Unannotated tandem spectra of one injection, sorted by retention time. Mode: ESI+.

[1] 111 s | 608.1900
104.0710 5
134.0322 21
266.0742 100
365.1046 39

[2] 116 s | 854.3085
152.0565 3
359.1006 3
390.1178 15
391.1237 2
429.1402 7
460.1589 20
498.1759 1
530.1995 5
591.1926 4
622.2117 61
623.2173 2
660.2280 4
692.2542 29
746.0771 2
854.3060 100

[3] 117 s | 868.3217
82.8933 5
299.2985 7
372.1074 17
404.1317 10
432.2638 8
442.1490 14
474.1738 16
537.4934 8
604.1945 30
636.2277 87
687.0948 9
706.2767 33
746.0793 16
761.7374 8
868.3221 100

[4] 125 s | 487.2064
80.9482 5
82.8852 3
219.0863 4
220.0964 30
307.1788 4
324.1785 3
325.1526 17
325.1841 3
427.1831 15
452.9183 3
487.2041 100

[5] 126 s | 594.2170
104.1030 5
197.1743 6
276.0848 8
340.9356 6
362.1225 84
426.1509 6
461.4289 6
594.2169 100

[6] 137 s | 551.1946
82.9007 5
92.9616 4
136.0617 17
145.1741 5
152.0563 100
194.1441 6
268.1050 33
271.8516 6
370.7072 6
424.4063 5
549.3879 7

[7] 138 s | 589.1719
51.9213 3
60.0929 3
75.0451 3
82.8960 4
174.0382 41
223.9973 4
234.0283 3
306.0802 100
397.2952 4
401.3310 3

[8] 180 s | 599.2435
82.9046 5
90.0848 4
104.1037 5
111.0937 4
185.2167 4
208.0910 4
217.1411 4
288.8298 4
301.9197 4
335.1231 16
367.1492 42
437.1908 61
554.0258 5
599.2432 100

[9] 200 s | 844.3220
130.9268 6
139.0382 8
151.0383 6
165.0545 30
231.7425 8
335.3973 15
338.1557 10
468.2527 7
500.2095 21
501.0732 8
563.7917 7
650.2396 9
682.2703 44
746.1008 9
844.3193 100

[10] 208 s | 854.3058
93.0492 3
231.2381 2
260.9402 3
267.9578 3
277.8091 3
295.1301 3
335.3827 4
335.4174 6
390.1153 14
429.1426 6
460.1607 22
510.4753 3
530.2059 6
593.4474 4
622.2111 72
677.1403 3
692.2501 35
746.2271 4
796.6616 3
854.3052 100

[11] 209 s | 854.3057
80.0483 5
81.1133 5
83.0292 5
195.8413 6
390.1151 14
460.1576 11
501.4778 7
591.2043 7
622.2126 61
692.2530 17
854.3029 100

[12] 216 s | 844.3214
79.9099 5
82.9136 7
85.0289 10
151.0389 13
165.0543 66
252.1240 8
288.1224 8
320.1486 24
338.1583 27
395.2035 7
402.1523 12
434.1808 18
470.1855 6
500.2127 46
549.3300 9
580.2015 21
582.2175 13
596.2325 48
662.2585 10
682.2650 21
844.3215 100

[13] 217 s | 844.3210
85.0287 2
87.0444 3
97.0288 2
165.0546 13
238.1068 4
252.1225 11
298.1073 2
331.1052 3
332.1125 3
338.1596 4
348.1429 3
388.1368 6
402.1543 26
416.1729 6
418.1461 4
420.1647 19
432.1655 3
434.1800 45
438.1552 2
456.1664 5
470.1801 3
488.1899 12
500.2137 4
520.2158 3
564.2050 7
582.2172 22
594.2147 2
596.2322 100
650.2421 3
682.2719 5
844.3221 10

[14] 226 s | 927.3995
190.0859 6
297.1591 3
307.1431 2
339.1693 3
439.1854 15
457.1958 19
471.2116 100

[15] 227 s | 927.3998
190.0861 5
297.1592 3
339.1703 3
439.1848 15
457.1966 19
471.2116 100

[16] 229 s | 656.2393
136.0616 78
162.0772 6
165.0542 5
224.0924 10
242.0666 3
268.1034 100
294.0977 4
312.1088 3
326.1245 16
344.1345 13
506.1877 45
638.2284 4

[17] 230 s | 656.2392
85.0288 2
136.0616 76
162.0774 4
165.0544 5
224.0933 6
242.0668 2
268.1034 100
294.0966 4
312.1086 2
326.1247 14
344.1345 12
506.1873 36
638.2322 3

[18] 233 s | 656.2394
136.0616 79
162.0772 5
165.0547 4
224.0930 6
242.0659 2
268.1033 100
294.0974 4
312.1093 2
326.1237 12
344.1351 11
506.1872 30
638.2289 3

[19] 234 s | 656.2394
136.0616 75
139.0383 2
162.0770 4
165.0543 5
224.0932 7
242.0663 3
268.1035 100
312.1087 2
326.1242 11
344.1342 10
422.0587 3
506.1882 28
638.2313 3

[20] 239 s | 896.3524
87.9709 3
128.9003 3
130.9057 3
188.1774 3
217.8835 3
248.1727 3
432.1654 11
496.9338 4
502.2068 20
572.2529 6
632.2360 5
664.2577 62
734.2997 26
896.3530 100

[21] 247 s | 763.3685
235.1344 1
331.0993 4
477.1566 24
485.2266 2
604.1971 1
617.1420 1
763.3667 100

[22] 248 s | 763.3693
96.9279 3
213.0913 4
235.1347 5
331.1001 14
477.1578 40
485.2262 11
732.4921 5
746.2025 5
763.3680 100

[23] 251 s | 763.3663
331.0989 14
477.1567 100
485.2278 3
617.1455 4
763.3648 64

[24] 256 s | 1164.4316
107.0493 25
109.0284 8
125.0233 2
139.0387 19
149.0596 7
151.0387 7
165.0543 44
167.0699 10
177.0542 49
191.0704 3
195.0645 11
209.0804 100
227.0907 23
321.0958 3
339.1073 6
371.1335 5

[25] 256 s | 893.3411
95.0494 3
107.0492 37
109.0284 14
109.0647 3
125.0232 4
127.0389 4
137.0594 46
139.0387 24
149.0594 13
151.0387 18
151.0748 10
159.0435 3
163.0749 8
165.0542 49
167.0700 14
175.0755 4
177.0542 100
187.0753 3
189.0905 9
191.0695 5
195.0649 21
201.0900 4
203.1060 14
209.0804 94
219.1010 79
227.0906 10
279.1012 4
293.1169 2
295.1322 3
309.1110 7
323.1264 5
325.1425 25
327.1583 4
339.1052 4
341.1375 20
343.1530 3

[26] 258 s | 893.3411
85.0284 3
95.0495 3
107.0492 37
109.0283 14
123.0437 3
125.0229 3
127.0388 5
135.0439 3
137.0595 48
139.0386 27
149.0595 12
151.0387 17
151.0752 8
163.0748 8
165.0543 49
167.0699 12
175.0746 5
177.0542 100
187.0745 4
189.0912 9
191.0701 4
195.0648 26
201.0902 3
203.1058 11
209.0804 98
219.1011 71
227.0907 12
291.1011 3
293.1165 3
309.1104 7
321.0946 3
323.1263 5
325.1429 22
327.1577 4
339.1064 4
341.1373 20

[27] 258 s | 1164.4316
107.0493 24
109.0284 6
139.0387 18
149.0594 6
151.0387 7
159.0439 2
165.0543 43
167.0700 10
177.0543 46
191.0701 3
195.0647 11
209.0804 100
227.0907 23
321.0972 2
339.1068 6
371.1327 4
579.2049 2

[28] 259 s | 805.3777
139.0385 1
149.0593 1
165.0544 3
167.0701 3
177.0550 1
209.0804 3
223.0538 1
227.0908 2
246.0645 5
249.0695 1
255.0688 2
283.0115 1
292.0700 1
318.0867 1
321.0486 1
325.0222 1
327.0905 16
330.0955 1
336.0954 1
340.9945 1
408.1167 19
417.1218 2
427.0906 3
443.0640 1
445.1073 2
487.1109 3
527.2371 1
529.1219 1
536.2521 1
745.3579 1
805.3788 100

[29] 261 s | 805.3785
68.0207 1
82.9137 1
107.0491 3
165.0544 2
167.0702 2
209.0807 3
223.0536 1
227.0903 2
235.1347 7
246.0648 5
255.0680 2
260.3234 1
278.1403 2
327.0904 13
327.6904 2
340.9949 1
357.3287 2
402.4240 2
408.1170 12
427.0903 3
459.5177 1
527.2404 5
536.2533 4
542.3631 2
745.3570 3
746.2355 2
805.3788 100

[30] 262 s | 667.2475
54.9979 3
60.0544 4
64.9171 3
82.9156 3
170.0600 22
206.0804 10
230.0809 70
256.1698 4
276.1217 17
404.1360 9
435.1533 47
436.1592 5
438.1741 33
505.1952 36
667.2472 100

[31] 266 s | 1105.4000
144.0809 3
303.0479 5
304.0516 2
308.1628 7
315.0492 40
320.1639 100
337.1899 21
477.1020 10
623.1622 3
1105.3973 14

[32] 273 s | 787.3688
61.0394 2
66.9304 2
142.1395 1
320.1637 11
337.1912 26
727.3473 3
787.3683 100

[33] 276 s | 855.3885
85.0286 3
123.1162 2
139.0422 2
169.1222 4
175.0752 4
187.1326 3
188.1068 16
189.0907 7
193.1848 2
200.1041 3
203.1061 18
219.1011 85
221.1171 12
222.1127 5
239.0761 2
287.0547 8
303.8630 3
331.1753 3
332.1723 3
350.1611 3
366.1545 5
397.2104 4
406.2008 6
424.2101 14
457.2328 5
508.1608 2
556.8565 2
586.2656 8
626.2338 3
633.3165 6
670.5140 4
746.2574 3
795.3670 28
855.3891 100

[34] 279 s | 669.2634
144.0809 2
329.0645 3
394.1891 3
403.1632 3
405.1449 3
435.1912 4
437.1720 14
447.1919 5
457.1730 8
475.1854 100
479.2214 2
507.2111 23
516.2266 11
548.2515 12
609.3182 2
637.3199 4
669.2574 6

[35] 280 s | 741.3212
71.0498 4
85.0288 7
127.0385 4
151.0388 3
156.0459 2
165.0544 11
177.0540 2
227.0806 7
236.0944 3
246.1121 5
278.1387 4
283.0604 2
287.0540 35
293.1644 5
303.1486 36
307.0975 3
321.1588 100
353.1851 8
367.1152 4
495.2682 3
529.2291 3
705.3661 6
723.3184 3
741.3244 15

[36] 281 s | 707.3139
159.0916 3
165.0542 2
169.0757 2
211.0961 4
320.1635 3
321.1654 3
322.1660 2
335.1746 2
336.1795 2
337.1843 3
353.1850 58
354.1881 100
355.1913 57
443.1946 4
475.2222 7
513.2372 4
527.2556 2
545.2628 6
707.3090 38

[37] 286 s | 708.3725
119.0854 3
141.0549 3
159.0914 4
160.0950 2
165.0544 5
169.0754 5
211.0963 7
212.0992 3
320.1646 3
321.1657 6
322.1661 4
326.6612 5
335.1732 7
336.1785 5
337.1855 3
338.1897 2
348.1769 3
353.1850 44
354.1882 100
355.1911 100
356.1940 39
443.1966 3
444.1974 8
475.2206 5
476.2256 17
496.2297 3
513.2357 2
514.2413 8
528.2592 7
545.2613 3
546.2678 14
676.2890 3

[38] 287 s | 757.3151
85.0288 2
165.0542 5
236.0940 5
237.1018 9
239.1178 4
250.1097 13
251.1170 3
262.1080 6
267.1120 2
269.1302 3
291.1477 5
294.1322 8
301.1313 2
303.0504 5
309.1593 6
319.1423 13
337.1539 100
339.1695 2
351.1694 4
369.1805 11
395.1957 3
475.1840 2
545.2292 3
559.2426 2
739.3120 2
757.3144 21

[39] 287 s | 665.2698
123.0443 3
124.0755 4
132.0804 3
147.0435 8
165.0544 5
166.0860 100
174.0910 16
184.0755 4
208.0964 8
252.1018 3
265.1331 11
289.1328 5
297.1577 6
307.1441 5
321.1588 11
339.1697 65
441.2157 3
467.1951 6
603.2712 3
665.2693 75

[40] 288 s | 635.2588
95.0631 2
122.0962 3
179.0564 3
187.0985 2
194.0811 3
207.0892 4
222.1119 7
246.1703 6
247.1731 3
252.3067 3
265.1327 3
267.1496 10
294.1474 5
296.1268 3
311.1400 4
322.1432 88
322.1820 4
340.1194 3
366.1330 96
368.1548 3
471.2243 4
473.2091 3
503.2547 4
509.7733 3
531.2488 21
543.2169 3
563.2724 7
573.2646 4
575.2378 73
591.2676 9
617.2527 4
635.2581 100

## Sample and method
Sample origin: Catharanthus roseus
Mass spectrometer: Orbitrap Fusion
Setting: botanical garden, adult live plants
Material: leaf
Project: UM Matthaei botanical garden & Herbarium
